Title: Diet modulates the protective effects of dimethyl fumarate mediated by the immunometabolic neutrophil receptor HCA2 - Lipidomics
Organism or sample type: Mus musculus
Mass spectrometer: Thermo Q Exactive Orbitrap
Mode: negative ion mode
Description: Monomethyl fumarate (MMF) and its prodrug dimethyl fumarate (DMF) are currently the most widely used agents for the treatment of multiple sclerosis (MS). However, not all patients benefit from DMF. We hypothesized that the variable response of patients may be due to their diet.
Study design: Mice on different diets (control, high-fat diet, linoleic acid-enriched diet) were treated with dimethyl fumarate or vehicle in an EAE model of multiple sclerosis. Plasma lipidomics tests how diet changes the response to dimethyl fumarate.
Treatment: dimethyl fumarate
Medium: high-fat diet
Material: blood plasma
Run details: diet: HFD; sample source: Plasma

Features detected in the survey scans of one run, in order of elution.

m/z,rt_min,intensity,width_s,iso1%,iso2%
409.312,5.85,6.6e5,10,29,5
1342.750,5.85,5.0e5,10,60,26
650.440,5.85,3.8e5,17,26,-
590.420,5.85,3.1e5,13,27,-
717.520,5.85,2.8e5,10,41,-
657.500,5.85,2.1e5,10,-,-
378.154,5.85,1.2e5,18,30,-
534.926,5.85,1.2e5,13,-,-
718.427,5.85,8.9e4,18,-,-
615.945,5.85,8.4e4,15,-,-
882.523,5.85,7.0e4,11,-,-
617.434,5.85,5.8e4,7,-,-
786.417,5.85,5.0e4,9,-,-
440.080,5.85,4.4e4,10,-,-
632.925,5.89,6.3e4,103,-,-
405.190,5.89,5.2e4,13,-,-
624.426,5.92,8.0e5,11,32,7
564.405,5.92,6.5e5,11,32,6
971.628,5.92,1.5e5,8,50,-
692.414,5.92,1.3e5,11,43,-
760.402,5.92,9.6e4,12,42,-
828.390,5.92,7.7e4,11,-,-
964.366,5.92,6.9e4,11,35,-
896.378,5.92,6.3e4,11,46,-
1032.353,5.92,5.0e4,11,41,-
339.327,5.92,4.9e4,9,-,-
969.612,5.96,1.0e5,15,61,-
593.407,5.96,4.6e4,9,-,-
901.549,5.99,4.8e4,13,-,-
1368.767,6.02,2.2e5,13,70,29
786.511,6.04,5.8e4,21,-,-
1436.756,6.04,4.0e4,13,80,40
536.390,6.06,1.5e5,14,39,10
490.358,6.06,7.0e4,11,23,-
604.378,6.06,4.0e4,14,41,-
573.455,6.09,1.9e5,10,-,-
655.424,6.09,1.7e5,10,42,15
575.470,6.09,1.7e5,55,51,-
597.452,6.09,5.6e4,37,-,-
1253.776,6.09,5.5e4,9,66,27
595.436,6.09,4.9e4,12,-,-
560.437,6.11,3.3e5,9,32,4
590.448,6.11,2.9e5,9,33,7
640.370,6.11,1.5e5,9,47,-
866.558,6.11,6.9e4,21,-,-
572.437,6.11,5.4e4,10,-,-
461.365,6.11,3.7e4,8,34,-
842.558,6.14,2.1e5,12,54,-
910.546,6.14,4.0e4,11,53,-
780.548,6.17,1.7e5,9,46,14
841.505,6.17,9.2e4,11,52,17
746.500,6.19,7.7e4,11,47,-
705.521,6.25,9.7e4,13,50,11
818.557,6.25,6.1e4,24,46,-
645.500,6.25,5.4e4,13,43,-
479.357,6.25,3.7e4,19,31,-
604.463,6.27,5.6e5,11,37,6
1339.707,6.27,3.8e4,10,72,28
762.510,6.30,1.9e5,11,45,12
1394.783,6.30,6.8e4,11,-,-
1135.710,6.30,5.2e4,14,84,34
776.501,6.32,4.3e4,8,40,26
743.537,6.32,3.8e4,23,46,-
750.537,6.35,1.3e5,9,57,13
769.552,6.35,7.8e4,20,46,-
704.533,6.38,5.5e4,9,-,-
1119.716,6.40,4.3e5,9,75,32
1534.850,6.40,7.8e4,11,81,42
1234.743,6.40,7.5e4,11,84,47
903.465,6.40,6.4e4,12,84,-
1117.701,6.40,5.1e4,11,59,-
1492.742,6.40,4.4e4,11,87,-
911.463,6.40,4.3e4,12,98,-
1182.713,6.40,3.6e4,11,76,-
1356.765,6.42,4.5e5,11,73,33
817.504,6.42,4.1e5,12,51,13
1470.812,6.42,1.8e5,13,77,45
1424.753,6.42,9.8e4,11,84,30
637.433,6.42,8.2e4,9,-,-
782.500,6.42,7.4e4,12,43,-
586.452,6.42,7.0e4,14,36,-
885.492,6.42,6.4e4,14,49,-
953.479,6.42,3.7e4,14,62,-
616.463,6.45,1.7e5,10,39,-
735.531,6.45,1.4e5,10,42,13
675.510,6.45,6.1e4,10,31,-
1133.695,6.45,5.4e4,9,74,-
1538.797,6.45,4.0e4,12,91,-
829.489,6.48,1.7e5,10,-,-
738.509,6.48,1.5e5,9,43,-
947.506,6.48,6.3e4,16,53,-
738.890,6.48,4.5e4,58,-,-
925.523,6.50,2.2e5,13,52,18
778.415,6.50,1.3e5,9,31,-
846.403,6.50,1.2e5,7,36,-
1388.791,6.50,1.2e5,7,56,48
854.499,6.50,1.1e5,10,-,-
531.443,6.50,8.3e4,20,-,-
914.390,6.50,7.8e4,9,41,-
577.451,6.50,7.7e4,9,34,-
